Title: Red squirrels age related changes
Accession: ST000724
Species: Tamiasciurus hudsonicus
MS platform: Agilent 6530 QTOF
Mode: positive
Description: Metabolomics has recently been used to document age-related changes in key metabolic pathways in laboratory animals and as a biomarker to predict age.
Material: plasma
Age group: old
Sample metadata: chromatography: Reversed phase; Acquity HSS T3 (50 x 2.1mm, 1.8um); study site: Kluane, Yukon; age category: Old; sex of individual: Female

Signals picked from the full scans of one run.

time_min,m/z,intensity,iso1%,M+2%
19.67,534.320,6.9e3,31,-
19.67,556.302,3.0e3,33,-
19.68,565.306,7.0e3,34,-
19.68,140.994,3.2e3,-,-
19.68,267.193,3.1e3,-,-
19.69,983.679,7.9e3,67,23
19.70,606.335,3.5e3,-,-
19.72,293.209,4.5e3,-,-
19.74,301.217,3.3e3,33,-
19.74,311.221,2.8e3,-,-
19.78,479.337,4.9e3,50,13
19.78,513.321,2.8e3,-,-
19.79,267.194,6.5e3,17,-
19.79,501.319,3.1e3,-,-
19.80,227.201,4.6e3,20,-
19.81,435.200,5.7e3,-,-
19.82,359.238,1.1e4,21,-
19.82,309.196,3.2e3,27,-
19.83,354.285,3.2e3,-,-
19.84,534.320,9.0e3,34,-
19.84,556.302,3.0e3,44,-
19.85,199.169,2.6e3,-,-
19.86,357.205,8.4e3,23,-
19.86,221.153,4.0e3,-,-
19.86,317.215,3.5e3,-,-
19.90,332.280,7.4e3,-,-
19.90,258.279,3.3e3,24,-
19.93,158.010,2.8e3,-,-
19.94,291.193,3.1e3,-,-
19.96,389.266,4.7e3,27,-
19.96,411.252,2.8e3,-,-
19.97,265.181,4.2e3,20,-
19.98,301.179,9.9e3,-,-
19.98,296.223,6.9e3,-,-
19.98,420.279,6.0e3,-,-
20.00,536.335,5.7e3,33,-
20.00,558.318,4.3e3,36,19
20.01,337.235,5.0e3,-,-
20.01,407.240,3.0e3,35,-
20.01,453.190,2.7e3,-,-
20.01,371.208,4.1e3,25,-
20.01,407.245,2.9e3,37,-
20.02,463.342,9.2e3,-,-
20.02,597.332,3.9e3,-,-
20.02,598.324,3.3e3,-,-
20.02,851.551,2.7e3,-,-
20.03,961.697,1.7e4,65,23
20.03,606.331,1.2e4,44,16
20.03,445.332,1.1e4,31,-
20.03,622.304,7.0e3,45,55
20.03,612.292,4.7e3,47,29
20.03,519.311,4.3e3,-,-
20.03,299.120,4.2e3,26,-
20.03,691.445,3.7e3,37,-
20.03,743.507,3.5e3,91,-
20.03,357.205,3.0e3,-,-
20.03,379.251,2.9e3,-,-
20.04,526.410,4.3e3,53,-
20.04,581.289,4.1e3,-,-
20.04,512.394,3.9e3,36,-
20.04,252.127,3.6e3,-,-
20.04,339.252,3.4e3,24,-
20.04,379.246,2.7e3,-,-
20.06,281.175,2.9e3,-,-
20.07,249.181,2.7e3,-,-
20.10,372.311,4.3e3,-,-
20.10,330.256,4.1e3,-,-
20.11,534.320,6.0e3,38,-
20.12,267.193,3.9e3,-,-
20.13,464.284,9.7e3,33,-
20.13,522.287,5.0e3,34,16
20.14,311.222,1.0e4,20,-
20.15,293.212,8.9e3,23,-
20.17,538.255,2.8e3,-,-
20.19,432.333,6.1e3,41,-
20.20,147.066,3.8e3,-,-
20.21,259.190,4.5e3,16,-
20.22,129.053,4.2e3,-,-
20.22,249.185,1.1e4,23,-
20.22,365.138,4.1e3,34,-
20.22,221.153,3.6e3,27,-
20.22,271.169,3.2e3,-,-
20.23,221.155,3.8e3,25,-
20.23,140.993,3.6e3,-,-
20.23,301.211,3.0e3,29,-
20.24,301.142,6.6e3,23,-
20.25,295.226,5.3e3,-,-
20.25,387.215,3.0e3,-,-
20.26,263.164,1.4e4,16,-
20.26,241.183,4.2e3,-,-
20.29,267.194,4.9e3,-,-
20.29,411.217,3.4e3,-,-
20.31,310.236,6.3e3,-,-
20.31,288.254,4.3e3,-,-
20.32,225.151,3.2e3,-,-
20.35,635.379,3.0e3,39,-
20.36,303.208,6.4e3,19,-
20.37,407.186,4.2e3,29,-
20.37,455.303,2.8e3,-,-
20.40,221.154,5.1e3,19,-
20.40,279.230,3.9e3,-,-
20.40,297.242,3.9e3,18,-
20.40,315.252,3.7e3,-,-
20.42,404.265,4.5e3,25,-
20.42,369.228,3.9e3,-,-
20.42,266.208,3.6e3,-,-
20.42,213.097,2.8e3,-,-
20.43,244.228,3.2e3,-,-
20.44,295.200,3.0e3,-,-
20.47,291.194,4.9e3,25,-
20.47,478.321,2.9e3,44,21
20.47,255.196,3.7e3,-,-
20.48,343.225,2.8e3,29,-
20.52,249.184,4.6e3,-,-
20.52,140.989,2.9e3,-,-
20.52,289.182,2.8e3,-,-
20.53,263.201,8.6e3,21,-
20.53,200.201,7.2e3,14,-
20.53,614.331,2.9e3,40,-
20.54,205.196,1.2e4,19,-
20.54,303.195,9.7e3,23,-
20.54,416.265,5.3e3,25,-
20.54,636.315,3.9e3,46,-
20.55,179.143,4.4e3,-,-
20.60,224.126,5.8e3,25,-
20.60,244.638,3.3e3,30,-
20.61,355.264,1.6e4,32,-
20.61,426.322,6.9e3,34,-
20.61,391.282,4.4e3,32,-
20.62,536.335,3.8e3,-,-
20.62,301.216,8.1e3,20,-
20.62,163.076,5.1e3,17,-
20.62,349.234,2.8e3,22,-
20.65,140.994,3.4e3,-,-
20.68,319.227,1.3e4,22,11
20.68,359.221,8.4e3,26,-
20.69,339.195,3.6e3,25,-
20.70,355.233,4.2e3,-,-
20.71,317.211,6.0e3,-,-
20.71,398.326,4.1e3,-,-
20.72,311.221,3.1e3,-,-
20.72,300.290,9.3e3,27,-
20.73,289.157,6.8e3,16,-
20.73,267.179,3.1e3,-,-
20.76,293.210,3.6e3,-,-
20.77,143.032,2.6e3,-,-
20.77,333.206,1.5e4,19,-
20.81,579.294,9.2e3,39,-
20.82,149.023,1.5e4,-,-
20.82,57.071,5.7e3,-,-
20.82,324.217,2.7e3,-,-
20.83,273.183,3.0e3,-,-
20.87,373.231,5.9e3,21,-
20.87,211.110,3.9e3,-,-
20.87,446.348,8.7e3,35,-
20.87,601.292,2.7e3,-,-
20.88,313.144,1.6e4,23,-
20.89,339.251,8.1e3,27,-
20.89,91.055,4.4e3,-,-
20.90,385.222,5.7e3,-,-
20.92,441.230,2.7e3,32,-
20.95,387.220,5.9e3,27,-
20.96,409.202,5.3e3,-,-
20.96,413.217,4.5e3,29,-
20.97,205.086,1.7e4,14,-
20.97,149.023,1.3e4,12,-
20.97,579.295,9.1e3,36,-
20.97,447.312,9.2e3,34,-
20.97,469.294,5.1e3,30,-
20.97,142.969,3.7e3,-,-
20.99,330.337,3.9e3,26,-
21.00,353.233,2.7e3,25,-
21.02,337.177,1.3e4,20,-
21.02,315.196,1.6e4,24,-
21.03,431.290,3.7e3,35,-
21.04,337.179,1.3e4,20,-
21.05,387.272,2.9e3,-,-
21.08,235.166,2.6e3,-,-
21.09,235.170,3.0e3,-,-
21.09,385.227,2.6e3,-,-
21.10,378.242,1.3e4,23,-
21.10,379.242,3.0e3,-,-
21.11,239.167,4.0e3,24,-
21.11,317.212,3.0e3,-,-
21.12,302.305,9.2e3,27,-
21.12,391.248,3.5e3,-,-
21.12,403.247,2.6e3,27,-
21.14,393.263,2.8e3,32,-
21.15,424.342,1.5e4,30,9
21.15,443.276,3.6e3,-,-
21.16,330.265,5.4e3,-,-
21.17,423.227,1.2e4,27,16
21.17,970.722,7.7e3,-,-
21.17,339.249,3.5e3,22,-
21.18,970.933,6.3e3,-,-
21.18,971.055,5.2e3,-,-
21.18,401.241,3.8e3,-,-
21.18,975.158,3.3e3,-,-
21.18,975.256,2.8e3,-,-
21.22,448.341,2.8e3,38,-
